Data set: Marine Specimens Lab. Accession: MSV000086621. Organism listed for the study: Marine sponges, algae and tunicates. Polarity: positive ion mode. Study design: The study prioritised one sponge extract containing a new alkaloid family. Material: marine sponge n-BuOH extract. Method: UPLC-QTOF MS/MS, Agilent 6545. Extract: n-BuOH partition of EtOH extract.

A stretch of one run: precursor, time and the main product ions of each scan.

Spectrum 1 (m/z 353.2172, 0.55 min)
86.027 / 13
87.010 / 100
111.018 / 6
115.040 / 64
121.054 / 5
128.043 / 4
136.076 / 22
137.075 / 7
164.043 / 7
165.040 / 5
174.084 / 16
175.086 / 4
180.062 / 35
181.067 / 11

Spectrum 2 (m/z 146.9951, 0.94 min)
56.041 / 61
61.002 / 36
63.986 / 42
65.027 / 22
67.039 / 20
68.973 / 61
71.921 / 24
79.008 / 20
87.970 / 100
88.971 / 25
89.932 / 21
90.891 / 28
91.044 / 29
134.081 / 20

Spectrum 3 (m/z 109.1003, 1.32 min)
54.036 / 43
55.055 / 31
55.938 / 82
65.925 / 24
67.043 / 18
68.048 / 51
77.041 / 100
78.044 / 23
79.054 / 53
81.045 / 4
92.060 / 25

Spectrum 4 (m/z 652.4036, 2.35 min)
136.062 / 20
137.064 / 3
502.341 / 3
520.363 / 100
521.369 / 34
522.369 / 8
652.403 / 8

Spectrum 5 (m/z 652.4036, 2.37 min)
93.070 / 2
133.100 / 3
136.062 / 16
145.098 / 3
520.364 / 100
521.366 / 47
522.367 / 8
617.310 / 2
652.403 / 11

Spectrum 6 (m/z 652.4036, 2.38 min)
67.055 / 3
75.092 / 3
84.080 / 4
86.099 / 5
121.099 / 4
136.064 / 22
137.058 / 3
140.064 / 3
187.147 / 3
501.312 / 4
520.364 / 100
521.296 / 3
521.371 / 30
522.371 / 4

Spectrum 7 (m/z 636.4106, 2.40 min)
136.061 / 21
520.366 / 100
521.366 / 36
522.368 / 5

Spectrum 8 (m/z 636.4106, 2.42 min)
136.062 / 16
520.366 / 100
521.369 / 36
522.369 / 5

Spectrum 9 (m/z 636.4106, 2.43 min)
85.065 / 2
136.062 / 15
502.345 / 3
520.366 / 100
521.368 / 39
522.373 / 6
636.402 / 2

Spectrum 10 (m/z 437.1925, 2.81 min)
97.065 / 27
125.096 / 11
127.042 / 10
243.090 / 17
268.261 / 4
299.253 / 8
303.118 / 27
305.131 / 10
437.188 / 100

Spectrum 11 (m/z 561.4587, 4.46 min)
79.053 / 5
136.076 / 5
142.123 / 40
282.278 / 11
310.309 / 6
358.305 / 5
376.323 / 12
386.307 / 8
388.319 / 6
431.366 / 6
432.351 / 30
459.396 / 9
460.379 / 100
461.381 / 36

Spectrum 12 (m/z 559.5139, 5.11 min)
60.079 / 7
73.025 / 1
175.116 / 1
322.393 / 1
515.311 / 3
516.536 / 1
556.054 / 2
559.514 / 100

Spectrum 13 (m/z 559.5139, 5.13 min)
56.049 / 2
556.923 / 1
557.573 / 1
559.516 / 100

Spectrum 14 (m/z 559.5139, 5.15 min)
97.099 / 1
196.042 / 1
450.723 / 1
515.314 / 3
559.514 / 100

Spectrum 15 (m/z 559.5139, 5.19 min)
89.058 / 5
107.068 / 2
140.076 / 1
172.089 / 1
188.009 / 2
209.117 / 3
291.297 / 1
313.022 / 5
445.241 / 2
515.318 / 2
546.971 / 1
557.669 / 2
559.513 / 100

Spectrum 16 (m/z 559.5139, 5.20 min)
83.091 / 3
89.057 / 4
98.072 / 6
123.090 / 2
210.138 / 2
227.155 / 1
376.316 / 1
400.235 / 1
432.351 / 1
459.422 / 3
471.387 / 2
515.313 / 2
559.514 / 100

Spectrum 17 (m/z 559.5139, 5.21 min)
85.103 / 6
87.044 / 6
88.090 / 7
133.087 / 8
154.083 / 6
179.038 / 4
184.069 / 5
189.075 / 5
233.045 / 6
335.127 / 3
350.915 / 4
400.231 / 1
515.312 / 3
559.515 / 100

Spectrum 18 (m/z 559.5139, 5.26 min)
73.063 / 13
88.021 / 1
89.059 / 3
103.129 / 2
119.083 / 16
133.083 / 6
135.086 / 6
182.146 / 1
218.083 / 9
222.112 / 2
424.178 / 3
556.410 / 2
559.516 / 100

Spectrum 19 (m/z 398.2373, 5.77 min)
68.050 / 62
150.074 / 100
162.089 / 76
242.196 / 94
